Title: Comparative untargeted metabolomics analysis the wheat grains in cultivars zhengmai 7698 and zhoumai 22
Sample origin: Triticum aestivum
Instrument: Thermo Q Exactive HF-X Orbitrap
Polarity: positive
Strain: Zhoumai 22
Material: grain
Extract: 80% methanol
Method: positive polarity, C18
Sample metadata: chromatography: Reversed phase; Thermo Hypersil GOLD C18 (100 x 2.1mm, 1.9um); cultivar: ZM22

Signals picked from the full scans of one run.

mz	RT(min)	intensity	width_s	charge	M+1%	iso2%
200.044	1.57	5.5e6	27	-	-	-
306.003	1.57	4.4e6	30	-	-	-
191.039	1.58	6.0e6	24	-	-	-
258.050	1.64	8.9e6	13	-	-	-
233.946	1.68	4.9e6	8	-	-	-
272.065	1.69	2.8e7	23	-	-	-
157.011	1.69	2.0e7	9	1	4	-
218.981	1.69	5.7e6	9	-	-	-
321.962	1.69	4.2e6	7	-	-	-
264.077	1.69	4.2e6	23	-	-	-
150.078	1.69	3.9e6	8	-	-	-
558.088	1.72	1.4e7	27	1	36	8
280.051	1.72	4.0e6	21	2	27	-
281.052	1.73	4.1e6	26	2	37	-
353.092	1.85	1.1e7	8	1	10	-
147.090	1.87	4.6e6	7	-	-	-
118.092	1.87	3.8e6	6	-	-	-
128.082	1.88	6.0e6	8	-	-	-
130.098	1.89	9.1e6	9	-	-	-
247.177	1.89	4.4e6	7	-	-	-
123.055	1.94	1.0e7	15	1	7	-
118.089	1.94	8.7e6	5	-	-	-
118.081	1.94	3.8e6	14	-	-	-
233.059	1.98	7.0e6	8	1	10	-
262.129	1.99	1.1e7	10	1	13	-
280.139	1.99	8.8e6	10	1	14	-
179.049	1.99	8.3e6	9	-	-	-
330.073	1.99	7.5e6	8	1	13	-
291.064	1.99	4.5e6	7	-	-	-
294.118	1.99	3.8e6	10	-	-	-
118.088	2.00	7.4e6	3	-	-	-
143.118	2.01	7.2e6	17	1	8	-
140.068	2.02	1.6e7	37	1	5	-
200.128	2.02	8.1e6	9	1	11	-
155.070	2.04	6.5e6	209	-	-	-
251.070	2.07	1.2e7	10	1	9	-
133.032	2.08	1.6e7	12	1	7	5
137.046	2.13	5.7e6	11	-	-	-
344.091	2.13	3.9e6	9	-	-	-
146.118	2.15	1.3e7	14	1	8	-
256.129	2.18	5.1e6	8	1	13	-
188.092	2.20	7.3e6	12	1	12	-
147.029	2.20	6.0e6	11	-	-	-
292.960	2.20	5.2e6	11	-	-	-
277.972	2.20	4.7e6	13	-	-	-
139.003	2.21	1.8e7	10	1	7	-
210.061	2.21	1.7e7	9	1	10	-
129.018	2.21	1.5e7	11	1	6	-
291.951	2.21	1.2e7	13	-	-	-
437.973	2.21	9.9e6	8	1	36	6
393.983	2.21	7.5e6	8	1	13	-
276.987	2.21	6.6e6	11	1	9	13
228.084	2.21	6.4e6	7	1	15	-
111.008	2.21	6.3e6	11	-	-	-
212.008	2.21	5.7e6	7	2	14	-
294.960	2.21	5.5e6	13	-	-	-
230.990	2.21	3.8e6	8	-	-	-
182.115	2.27	1.1e7	15	1	8	-
290.135	2.27	5.1e6	12	1	12	-
170.081	2.33	2.5e7	10	1	9	-
152.071	2.34	7.6e6	12	1	7	-
152.032	2.34	4.1e6	9	-	-	-
154.047	2.36	7.0e6	12	1	6	-
160.108	2.37	4.6e6	13	-	-	-
113.035	2.42	2.2e7	13	1	5	-
267.059	2.42	9.7e6	11	1	10	-
245.077	2.42	4.1e6	14	1	10	-
149.961	2.49	1.7e7	48	-	-	-
307.083	2.53	1.2e7	11	2	25	-
136.062	2.55	1.7e7	15	-	-	-
173.140	2.56	2.0e7	13	-	-	-
115.039	2.66	4.7e6	17	-	-	-
115.039	2.70	5.1e6	3	-	-	-
210.038	2.74	5.7e6	20	-	-	-
188.056	2.76	5.7e6	19	1	8	-
170.045	2.77	5.3e6	19	-	-	-
142.050	2.78	6.3e6	22	-	-	-
115.039	2.78	5.4e6	4	-	-	-
136.062	2.80	2.5e7	16	-	-	-
149.961	2.80	1.9e7	19	1	2	-
136.062	2.86	2.4e7	3	-	-	-
123.044	2.86	2.1e7	32	1	8	-
165.055	2.86	1.6e7	16	-	-	-
119.049	2.86	6.2e6	16	1	9	-
136.076	2.87	2.2e7	16	1	9	-
140.068	2.87	1.6e7	3	1	6	-
147.044	2.87	5.2e6	17	1	11	-
136.062	2.89	2.4e7	5	-	-	-
149.961	2.93	2.1e7	4	-	-	-
156.042	2.94	4.9e6	66	-	-	-
149.961	3.00	2.1e7	5	-	-	-
205.134	3.00	1.5e7	236	-	-	-
140.068	3.01	1.4e7	49	-	-	-
149.961	3.06	2.1e7	3	-	-	-
191.972	3.07	4.0e6	190	-	-	-
136.062	3.08	2.7e7	8	-	-	-
149.961	3.10	2.2e7	7	-	-	-
132.958	3.12	1.3e7	113	-	-	-
144.998	3.12	5.0e6	167	-	-	-
330.138	3.15	3.8e6	15	1	15	-
149.961	3.28	2.1e7	6	-	-	-
149.961	3.44	2.2e7	5	-	-	-
319.116	3.44	7.1e6	42	1	12	38
290.086	3.44	5.1e6	20	1	10	-
149.961	3.51	2.1e7	2	-	-	-
149.961	3.55	2.2e7	6	-	-	-
132.958	3.60	1.3e7	8	-	-	-
171.027	3.66	5.5e6	22	-	-	-
149.961	3.67	2.3e7	8	-	-	-
132.958	3.67	1.3e7	8	-	-	-
273.095	3.74	6.2e6	29	1	9	-
152.057	3.76	9.6e6	18	-	-	-
132.958	3.77	1.3e7	7	-	-	-
177.956	3.77	4.4e6	140	-	-	-
123.044	3.78	9.7e6	7	-	-	-
149.961	3.79	2.2e7	6	-	-	-
189.993	3.86	1.4e7	141	1	7	-
294.155	3.88	4.6e6	65	-	-	-
149.961	3.89	2.3e7	5	-	-	-
132.958	3.89	1.3e7	4	-	-	-
276.144	3.90	5.6e6	65	-	-	-
176.985	3.96	5.1e6	140	-	-	-
175.977	3.96	5.0e6	122	-	-	-
423.148	3.96	4.4e6	19	1	18	-
135.945	3.97	3.7e6	122	-	-	-
149.961	4.00	2.3e7	9	-	-	-
252.109	4.00	1.2e7	22	-	-	-
118.943	4.00	6.8e6	138	-	-	-
158.974	4.00	5.5e6	138	-	-	-
192.008	4.00	5.4e6	147	-	-	-
136.062	4.01	1.6e7	8	-	-	-
130.979	4.01	3.9e6	141	-	-	-
136.953	4.03	6.4e6	139	-	-	-
152.057	4.07	2.4e7	11	1	6	-
132.958	4.07	1.3e7	12	-	-	-
284.099	4.07	9.8e6	16	1	11	-
306.081	4.07	5.2e6	19	1	14	-
137.046	4.08	4.4e6	17	-	-	-
149.961	4.10	2.3e7	4	-	-	-
227.939	4.10	5.0e6	131	-	-	-
123.044	4.12	1.1e7	25	-	-	-
167.972	4.19	8.8e6	137	-	-	-
149.961	4.23	2.3e7	13	-	-	-
149.961	4.36	2.2e7	4	-	-	-
152.969	4.37	5.4e6	180	-	-	-
123.044	4.42	9.7e6	5	-	-	-
150.969	4.49	1.2e7	179	-	-	-
102.971	4.49	4.2e6	185	-	-	-
152.057	4.51	1.4e7	6	-	-	-
123.044	4.52	1.0e7	41	-	-	-
116.986	4.53	1.1e7	13	-	-	-
160.076	4.53	9.2e6	8	1	10	-
159.013	4.53	6.7e6	187	-	-	-
132.958	4.57	1.6e7	10	-	-	-
181.987	4.57	1.3e7	153	1	4	-
161.981	4.57	3.7e6	159	-	-	-
306.060	4.60	4.3e6	5	1	13	-
160.133	4.60	4.0e6	14	1	11	-
290.086	4.61	1.8e7	5	1	10	-
268.104	4.61	8.3e6	7	1	10	-
104.964	4.63	4.2e6	191	-	-	-
203.151	4.64	2.7e7	7	1	10	-
144.066	4.65	7.5e6	8	1	7	-
243.050	4.66	5.2e6	5	-	-	-
619.185	4.67	1.5e7	5	1	27	7
614.230	4.67	3.8e6	5	1	24	-
168.063	4.68	9.4e6	8	-	-	-
191.118	4.68	5.5e6	223	1	11	-
196.003	4.69	2.0e7	35	1	4	-
173.079	4.69	3.8e6	8	-	-	-
399.126	4.70	8.8e6	6	1	17	-
434.165	4.70	7.0e6	6	1	19	-
299.110	4.70	5.5e6	5	1	14	-
166.985	4.71	8.1e6	38	-	-	-
196.131	4.71	6.7e6	11	1	10	-
123.081	4.71	6.0e6	11	1	9	-
127.073	4.71	3.9e6	11	-	-	-
194.118	4.72	1.6e7	10	1	12	-
190.050	4.72	9.0e6	5	1	10	-
173.029	4.72	8.6e6	37	-	-	-
325.089	4.73	1.3e7	6	1	15	-
273.095	4.73	8.0e6	19	1	13	-
811.248	4.73	7.0e6	7	1	39	-
228.084	4.73	6.0e6	5	-	-	-
206.103	4.73	5.0e6	5	-	-	-
680.124	4.75	2.7e7	5	-	-	-
681.131	4.75	2.3e7	5	1	30	27
665.169	4.75	2.1e7	5	1	28	12
646.187	4.75	1.6e7	4	2	59	-
289.090	4.75	1.3e7	5	1	10	-
177.055	4.75	1.2e7	5	1	14	-
140.047	4.75	1.0e7	7	1	7	-
249.076	4.75	9.7e6	5	1	16	-
153.041	4.75	9.6e6	5	-	-	-
165.055	4.75	6.9e6	6	-	-	-
192.042	4.75	5.6e6	5	-	-	-
147.044	4.75	5.6e6	5	-	-	-
356.019	4.75	5.1e6	6	1	20	-
109.029	4.75	5.0e6	5	-	-	-
179.070	4.75	5.0e6	6	-	-	-
711.167	4.75	5.0e6	5	1	31	-
325.113	4.75	4.4e6	5	-	-	-
144.048	4.75	3.9e6	8	-	-	-
655.173	4.75	3.8e6	4	2	56	-
275.110	4.76	1.0e7	6	1	12	-
231.065	4.76	9.6e6	5	1	14	-
189.055	4.76	8.3e6	5	1	14	-
141.055	4.76	6.5e6	7	-	-	-
654.172	4.76	4.9e6	4	2	52	-
108.081	4.76	3.9e6	14	-	-	-
254.161	4.77	6.2e6	4	-	-	-
420.150	4.77	4.8e6	5	1	24	-
429.137	4.78	1.2e7	7	1	22	-
674.250	4.79	2.0e7	5	1	28	8
482.187	4.79	6.0e6	6	1	25	-
695.182	4.79	4.2e6	7	1	30	-
661.192	4.79	3.7e6	4	2	63	-
171.065	4.80	2.5e7	5	1	9	-
287.110	4.80	2.4e7	8	1	14	-
139.039	4.80	9.8e6	5	-	-	-
348.089	4.80	9.2e6	5	2	36	-
111.044	4.80	7.2e6	8	-	-	-
297.097	4.80	4.9e6	5	1	15	-
383.145	4.80	4.2e6	5	-	-	-
342.191	4.81	1.5e7	5	1	18	6
517.153	4.82	9.0e6	10	1	23	-
282.120	4.82	8.1e6	6	-	-	-
178.123	4.82	7.6e6	8	1	13	-
449.163	4.82	6.6e6	5	-	-	-
125.039	4.83	4.2e6	42	-	-	-
180.138	4.84	8.2e6	5	1	10	-
463.179	4.86	1.9e7	4	1	20	4
118.979	4.86	1.6e7	41	-	-	-
134.997	4.86	1.1e7	42	-	-	-
136.990	4.86	7.7e6	39	-	-	-
124.040	4.86	6.8e6	10	-	-	-
198.076	4.86	6.0e6	5	-	-	-
215.139	4.87	9.4e6	8	1	10	-
396.090	4.87	5.2e6	5	1	17	-
217.155	4.87	3.9e6	5	-	-	-
195.111	4.88	4.6e6	5	-	-	-
115.039	4.88	4.1e6	16	-	-	-
327.050	4.89	6.0e6	5	-	-	-
347.095	4.89	4.2e6	7	-	-	-
363.097	4.89	3.7e6	5	1	22	-
365.088	4.90	4.9e6	5	-	-	-
289.127	4.90	4.1e6	12	-	-	-
687.360	4.90	3.7e6	5	1	38	-
140.068	4.91	2.5e7	28	1	6	-
164.985	4.91	2.4e7	42	-	-	-
435.297	4.91	1.6e7	5	1	25	-
448.145	4.91	3.7e6	5	-	-	-
116.986	4.92	2.9e7	25	-	-	-
122.097	4.92	1.3e7	9	1	9	-
177.102	4.92	7.8e6	5	1	9	-
160.076	4.92	6.6e6	10	-	-	-
120.979	4.93	4.0e6	37	-	-	-
407.153	4.94	4.1e6	11	1	17	-
351.108	4.96	2.2e7	7	1	13	-
245.100	4.96	7.4e6	7	1	11	-
120.075	4.96	4.7e6	7	-	-	-
508.201	4.96	4.1e6	5	-	-	-
182.118	4.96	4.0e6	6	-	-	-
391.121	4.96	3.9e6	9	-	-	-
322.213	4.97	2.8e7	4	1	17	-
247.129	4.97	7.4e6	7	-	-	-
383.132	4.97	4.9e6	5	-	-	-
701.376	4.97	4.3e6	5	1	42	-
315.105	4.98	2.7e7	7	1	14	-
333.116	4.98	8.5e6	12	-	-	-
199.156	4.99	2.4e7	5	1	11	-
131.049	4.99	1.3e7	5	1	11	-
149.060	4.99	1.2e7	7	1	11	-
180.063	4.99	9.1e6	7	-	-	-
515.138	4.99	8.2e6	5	1	23	-
413.142	4.99	8.0e6	5	1	17	-
107.050	4.99	6.0e6	7	-	-	-
118.065	4.99	5.8e6	6	-	-	-
119.073	4.99	4.5e6	5	-	-	-
103.055	5.00	1.8e7	5	-	-	-
188.068	5.00	1.8e7	5	1	11	-
135.081	5.00	1.1e7	6	1	11	-
109.065	5.00	7.4e6	7	-	-	-
279.134	5.00	5.1e6	7	-	-	-
210.050	5.00	4.6e6	5	-	-	-
317.085	5.00	4.6e6	8	-	-	-
793.235	5.00	4.1e6	8	-	-	-
167.083	5.00	3.8e6	5	-	-	-
310.129	5.01	1.2e7	6	1	15	25
328.139	5.01	1.0e7	6	1	15	-
367.113	5.01	7.2e6	5	-	-	-
545.148	5.01	4.4e6	5	1	29	-
359.146	5.02	1.9e7	5	1	18	5
328.223	5.02	9.5e6	7	1	19	-
150.128	5.02	4.9e6	7	-	-	-
201.171	5.02	4.4e6	5	-	-	-
284.149	5.02	4.3e6	4	-	-	-
217.105	5.03	1.2e7	9	-	-	-
384.115	5.04	1.1e7	5	1	11	-
221.092	5.04	8.5e6	5	1	13	-
382.171	5.04	7.0e6	5	1	15	-
515.174	5.04	4.2e6	8	1	25	-
631.185	5.05	2.3e7	7	1	26	8
496.142	5.05	1.7e7	5	1	20	-
132.045	5.05	5.8e6	6	-	-	-
451.179	5.05	4.9e6	15	1	21	-
128.071	5.05	4.5e6	7	-	-	-
330.116	5.06	2.0e7	5	1	14	-
202.108	5.06	1.6e7	5	1	10	-
308.134	5.06	1.3e7	5	1	10	-
290.091	5.06	1.3e7	5	1	13	-
184.097	5.06	9.1e6	5	-	-	-
151.005	5.06	7.6e6	26	-	-	-
264.082	5.06	5.6e6	5	-	-	-
690.186	5.06	4.9e6	8	1	36	-
461.211	5.06	3.8e6	4	-	-	-
555.318	5.07	8.3e6	6	1	30	-
251.139	5.07	7.2e6	5	1	16	-
273.121	5.07	6.1e6	6	-	-	-
427.121	5.07	5.3e6	6	1	24	-
337.090	5.07	4.2e6	5	-	-	-
252.073	5.08	1.3e7	6	1	9	-
185.042	5.08	8.0e6	6	-	-	-
368.120	5.09	6.9e6	5	-	-	-
405.137	5.10	1.8e7	6	1	15	-
383.095	5.11	2.4e7	5	1	16	-
130.098	5.11	1.9e7	5	1	6	-
513.159	5.11	1.1e7	5	1	25	-
303.132	5.11	8.2e6	6	-	-	-
391.104	5.11	6.4e6	5	2	31	-
427.091	5.11	4.4e6	5	-	-	-
355.114	5.11	4.0e6	5	-	-	-
230.043	5.12	2.7e7	5	1	10	-
405.211	5.12	2.2e7	5	1	18	-
303.105	5.12	2.1e7	8	-	-	-
281.150	5.12	1.1e7	6	1	16	-
147.044	5.12	7.5e6	8	-	-	-
675.211	5.12	6.0e6	6	1	31	-
235.058	5.12	5.7e6	5	-	-	-
226.105	5.12	4.4e6	5	-	-	-
154.050	5.12	4.4e6	4	-	-	-
257.100	5.12	3.9e6	8	-	-	-
195.066	5.12	3.9e6	9	-	-	-
569.334	5.13	1.6e7	5	1	36	-
365.088	5.13	1.5e7	5	1	13	-
561.305	5.13	8.2e6	5	1	32	-
383.229	5.13	6.2e6	5	1	21	-
393.286	5.13	5.4e6	5	1	21	-
136.112	5.13	5.4e6	11	-	-	-
219.134	5.13	5.1e6	5	-	-	-
270.165	5.13	5.1e6	4	2	36	-
667.286	5.14	1.1e7	5	2	61	-
667.035	5.14	8.3e6	5	2	125	-
526.213	5.14	6.6e6	4	1	24	-
335.124	5.14	5.5e6	9	1	20	-
645.201	5.14	5.5e6	7	1	31	-
403.122	5.14	5.4e6	5	-	-	-
353.134	5.14	4.0e6	10	-	-	-
256.079	5.14	4.0e6	5	-	-	-
185.081	5.15	2.9e7	5	1	9	-
512.138	5.15	1.1e7	5	1	21	-
889.044	5.15	5.8e6	6	3	124	-
153.055	5.15	5.1e6	6	-	-	-
322.150	5.15	5.1e6	8	-	-	-
243.086	5.15	4.9e6	7	-	-	-
335.077	5.15	3.8e6	5	-	-	-
261.131	5.16	1.4e7	6	1	10	8
265.069	5.16	9.1e6	5	-	-	-
265.155	5.16	6.2e6	5	1	15	-
136.039	5.16	6.1e6	4	-	-	-
272.553	5.16	5.2e6	4	2	19	-
231.128	5.17	1.9e7	5	1	10	-
528.167	5.17	1.6e7	5	1	20	-
476.134	5.17	1.0e7	5	-	-	-
339.107	5.17	9.6e6	6	1	16	-
182.082	5.17	5.6e6	5	-	-	-
499.143	5.17	5.4e6	6	-	-	-
182.045	5.17	4.8e6	4	-	-	-
638.524	5.17	4.6e6	3	2	104	-
825.243	5.17	3.9e6	4	1	37	-
523.178	5.17	3.9e6	4	-	-	-
136.062	5.18	1.7e7	4	-	-	-
541.153	5.18	1.2e7	5	1	25	-
638.775	5.18	5.6e6	5	2	66	-
116.071	5.18	4.9e6	11	-	-	-
203.139	5.18	4.5e6	5	-	-	-
233.150	5.18	4.4e6	5	-	-	-
243.134	5.18	4.2e6	5	-	-	-
367.150	5.18	3.8e6	5	-	-	-
158.097	5.19	1.9e7	5	1	14	-
465.258	5.19	9.3e6	5	1	29	-
481.252	5.19	7.8e6	14	1	28	-
189.123	5.19	7.1e6	5	-	-	-
324.106	5.19	6.8e6	4	-	-	-
425.106	5.19	4.6e6	4	-	-	-
121.029	5.19	4.2e6	5	-	-	-
261.144	5.19	4.0e6	5	-	-	-
384.090	5.19	3.9e6	3	-	-	-
474.118	5.20	1.3e7	5	-	-	-
157.084	5.20	1.0e7	5	-	-	-
